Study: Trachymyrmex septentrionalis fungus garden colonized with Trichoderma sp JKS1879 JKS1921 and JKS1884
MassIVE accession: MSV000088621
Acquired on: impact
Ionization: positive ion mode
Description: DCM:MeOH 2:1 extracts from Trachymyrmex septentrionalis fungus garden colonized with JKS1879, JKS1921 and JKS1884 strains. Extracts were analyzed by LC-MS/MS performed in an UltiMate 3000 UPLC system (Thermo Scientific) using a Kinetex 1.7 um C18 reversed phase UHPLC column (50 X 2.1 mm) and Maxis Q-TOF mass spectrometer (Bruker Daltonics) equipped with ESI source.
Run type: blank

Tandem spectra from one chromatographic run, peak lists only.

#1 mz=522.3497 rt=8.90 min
158.1548 (22)
165.9125 (21)
190.9040 (42)
203.1116 (23)
212.2417 (21)
239.2372 (50)
241.1981 (21)
267.2767 (23)
268.2982 (39)
270.3137 (80)
271.3279 (29)
272.2826 (21)
285.1302 (19)
296.3350 (48)
297.3377 (26)
300.3322 (31)
326.3758 (24)
363.2825 (27)
506.5678 (42)
519.3068 (23)
520.5407 (52)
520.5884 (100)

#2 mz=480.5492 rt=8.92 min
113.0667 (2)
124.1269 (2)
131.0919 (2)
228.2686 (6)
232.1746 (2)
252.2309 (2)
253.0421 (3)
254.0281 (2)
256.3001 (6)
274.2143 (2)
283.2233 (2)
284.3330 (5)
311.3590 (2)
323.1383 (2)
323.3253 (2)
328.3431 (6)
340.3885 (4)
354.3660 (2)
356.3840 (3)
452.5091 (2)
478.5287 (3)
480.5485 (100)

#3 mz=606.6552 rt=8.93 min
150.1176 (3)
203.1845 (3)
227.1888 (2)
267.2600 (8)
284.3275 (11)
294.3157 (4)
296.3326 (18)
297.3243 (4)
297.3533 (2)
300.3271 (4)
323.3281 (9)
324.2821 (2)
324.3503 (3)
338.3739 (4)
340.3976 (6)
352.3952 (12)
353.4030 (6)
363.1690 (2)
590.6501 (4)
604.4360 (3)
604.6561 (6)
606.6553 (100)

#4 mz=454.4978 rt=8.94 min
282.3188 (13)
300.3248 (100)
301.3302 (25)
452.5192 (45)

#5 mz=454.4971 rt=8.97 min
200.2415 (4)
256.3100 (5)
282.3160 (7)
300.3248 (100)
301.3299 (27)
340.3907 (4)
452.5175 (73)

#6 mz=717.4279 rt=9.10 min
215.1219 (7)
228.1547 (10)
346.2283 (7)
402.2856 (11)
403.2997 (7)
416.3012 (11)
424.2098 (7)
425.1790 (7)
481.2423 (8)
482.2423 (10)
497.2827 (33)
577.5079 (7)
631.3534 (8)
635.3630 (8)
656.3968 (8)
669.4065 (98)
670.4093 (100)
671.4177 (41)
687.4176 (12)
702.4012 (36)
703.4017 (22)
717.4311 (12)

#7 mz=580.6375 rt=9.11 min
109.1083 (6)
268.2677 (5)
282.3116 (4)
295.2730 (6)
295.3059 (8)
296.2620 (8)
296.3288 (22)
300.3243 (4)
301.3366 (4)
309.3264 (4)
311.2942 (5)
324.3611 (18)
325.3676 (6)
328.3533 (6)
338.3733 (7)
340.3880 (5)
352.3826 (6)
352.4076 (5)
443.0034 (4)
562.6250 (5)
578.6205 (93)
580.6341 (100)

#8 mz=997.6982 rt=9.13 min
265.1403 (23)
317.2083 (38)
335.2166 (45)
579.3664 (24)
597.3759 (54)
627.3869 (30)
668.4312 (21)
669.4014 (51)
709.4371 (27)
725.5024 (32)
739.4850 (27)
757.4894 (21)
779.5093 (33)
797.5204 (29)
803.5067 (27)
821.5118 (73)
822.5145 (43)
891.5952 (58)
892.6003 (29)
909.6049 (100)
910.6064 (44)
997.6981 (34)

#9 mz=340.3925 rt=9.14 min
338.3413 (22)
340.3931 (100)

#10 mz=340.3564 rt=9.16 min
338.3406 (11)
340.3568 (100)

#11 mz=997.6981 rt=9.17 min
335.2220 (24)
469.2599 (24)
557.3477 (27)
597.3623 (25)
613.3807 (21)
629.3688 (57)
630.3773 (24)
669.3878 (46)
685.4653 (37)
699.4493 (22)
727.4832 (21)
751.4807 (25)
763.4913 (33)
781.4819 (100)
782.4958 (33)
783.4897 (23)
821.5200 (26)
851.5834 (23)
869.5732 (32)
909.6072 (59)
910.6172 (36)
997.7041 (30)

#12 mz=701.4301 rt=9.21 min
107.0904 (1)
147.1387 (1)
149.1475 (1)
162.1374 (2)
173.1285 (1)
194.1028 (1)
202.1578 (1)
255.1232 (1)
265.2480 (2)
293.2239 (1)
302.0924 (1)
338.3231 (1)
340.3994 (1)
355.4143 (1)
405.2778 (1)
513.2789 (2)
545.2733 (1)
557.5062 (1)
612.4156 (1)
655.3967 (2)
683.4938 (1)
701.4282 (100)

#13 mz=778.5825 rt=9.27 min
123.1221 (3)
124.0854 (5)
137.1256 (3)
164.0130 (2)
180.1357 (2)
184.0767 (7)
185.0404 (4)
193.0823 (2)
247.1310 (2)
268.2724 (3)
305.1396 (3)
323.1187 (2)
354.3994 (3)
404.1553 (3)
449.3552 (3)
495.2683 (2)
519.2711 (3)
583.1262 (2)
735.0208 (3)
775.5641 (3)
776.5776 (3)
778.5779 (100)

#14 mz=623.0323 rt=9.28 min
287.9476 (5)
289.9420 (10)
311.9529 (5)
329.9590 (7)
331.9533 (17)
333.9464 (5)
351.9600 (11)
353.9544 (5)
373.9647 (6)
393.9698 (24)
395.9670 (6)
413.9749 (18)
415.9724 (16)
455.9873 (18)
457.9879 (7)
475.9927 (25)
477.9886 (42)
540.0067 (100)
541.0084 (10)
558.0150 (31)
620.7045 (24)
623.0325 (97)

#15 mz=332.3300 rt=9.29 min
106.0704 (18)
107.0812 (11)
187.1002 (3)
273.1081 (4)
317.3042 (14)
317.3306 (8)
318.3271 (4)
332.3289 (100)

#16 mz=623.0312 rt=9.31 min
269.9385 (5)
289.9433 (9)
291.9436 (5)
292.9218 (5)
300.2877 (5)
331.9512 (15)
351.9564 (9)
353.9548 (8)
393.9686 (26)
395.9639 (5)
413.9744 (18)
415.9735 (19)
455.9870 (23)
457.9849 (8)
475.9929 (26)
477.9883 (35)
540.0056 (100)
541.0074 (11)
558.0156 (38)
559.0257 (5)
620.7031 (21)
623.0308 (91)

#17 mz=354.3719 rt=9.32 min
352.3550 (1)
354.3732 (100)

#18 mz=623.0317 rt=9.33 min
282.2799 (4)
287.9477 (5)
289.9432 (7)
300.2911 (5)
331.9531 (9)
351.9620 (10)
353.9547 (5)
391.9741 (5)
393.9699 (21)
413.9736 (12)
415.9713 (12)
455.9875 (19)
457.9829 (5)
475.9919 (24)
477.9888 (40)
478.9868 (5)
540.0059 (100)
541.0036 (11)
542.0112 (5)
558.0181 (32)
620.7028 (24)
623.0329 (93)

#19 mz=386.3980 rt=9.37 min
282.3153 (100)
283.3170 (20)
284.3308 (100)
285.3380 (19)
300.3252 (98)
301.3271 (16)
323.3280 (4)
338.3781 (9)
368.3895 (18)
369.3905 (6)

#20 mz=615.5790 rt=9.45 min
206.9711 (4)
238.1174 (4)
266.2851 (4)
323.0418 (4)
339.2625 (3)
356.3907 (3)
419.2227 (3)
584.1768 (3)
615.5767 (100)

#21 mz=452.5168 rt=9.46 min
256.3022 (3)
282.3141 (6)
300.3270 (58)
301.3269 (9)
310.3432 (3)
366.4152 (2)
452.5170 (100)

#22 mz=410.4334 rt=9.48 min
99.1108 (4)
194.1922 (5)
256.2513 (5)
280.2988 (4)
280.3163 (6)
281.3069 (5)
284.2985 (4)
298.3115 (4)
308.3328 (14)
309.3335 (5)
322.3460 (4)
324.3661 (8)
340.3549 (4)
352.3517 (4)
352.3897 (55)
353.3913 (4)
368.3814 (7)
380.3784 (10)
394.4373 (100)
395.4413 (26)
410.4342 (43)

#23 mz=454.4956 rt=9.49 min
200.2371 (5)
282.3136 (11)
283.3226 (4)
284.3284 (7)
300.3244 (100)
301.3242 (12)
338.3701 (6)
452.5175 (74)

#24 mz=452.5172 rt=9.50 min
282.3139 (8)
283.3160 (3)
284.3310 (5)
300.2580 (2)
300.3257 (53)
301.3300 (10)
310.3459 (3)
311.3462 (5)
452.5169 (100)

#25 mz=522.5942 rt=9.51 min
104.9736 (3)
156.1752 (3)
183.1754 (4)
267.2672 (3)
268.2980 (13)
269.3034 (6)
270.3140 (9)
282.3143 (9)
284.8221 (4)
296.3279 (19)
300.3356 (3)
329.3549 (4)
352.3548 (5)
354.4076 (6)
355.3676 (3)
460.4167 (4)
504.5246 (3)
506.5869 (5)
520.2664 (3)
520.4531 (5)
520.5815 (12)
522.5950 (100)

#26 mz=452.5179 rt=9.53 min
99.0476 (2)
200.2379 (12)
207.9249 (2)
228.2718 (2)
230.2484 (2)
282.3116 (7)
284.3272 (2)
300.3269 (43)
301.3357 (7)
310.3435 (3)
328.3463 (2)
336.8131 (2)
356.3774 (4)
452.5187 (100)

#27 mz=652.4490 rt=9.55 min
383.1383 (10)
439.2025 (33)
440.2048 (10)
441.2195 (5)
495.2661 (100)
496.2680 (22)
497.2645 (5)
551.3273 (41)
552.3299 (22)
607.3910 (22)
608.3938 (12)
649.7396 (5)

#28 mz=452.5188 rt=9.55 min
97.1044 (2)
109.1038 (3)
182.1119 (2)
200.2383 (2)
228.2681 (2)
282.3195 (9)
284.3319 (7)
298.3179 (2)
300.3243 (51)
301.3231 (6)
310.3363 (2)
336.8044 (2)
452.5170 (100)

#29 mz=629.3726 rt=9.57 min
109.1083 (4)
181.0566 (4)
227.0879 (4)
236.9877 (4)
273.0608 (5)
281.0540 (4)
287.0098 (4)
355.4097 (4)
363.1747 (4)
459.2702 (4)
528.3734 (4)
585.5372 (4)
626.0323 (5)
629.3722 (100)

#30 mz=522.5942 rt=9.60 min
151.1075 (3)
184.8892 (5)
209.0774 (3)
217.1613 (3)
239.2392 (5)
268.2650 (8)
268.3035 (15)
269.3098 (6)
270.3124 (17)
272.2869 (4)
282.3149 (3)
284.3261 (5)
296.3324 (10)
297.3351 (8)
300.3407 (3)
313.3660 (3)
328.3540 (6)
352.3860 (5)
354.3626 (6)
506.5627 (3)
520.5737 (12)
522.5918 (100)
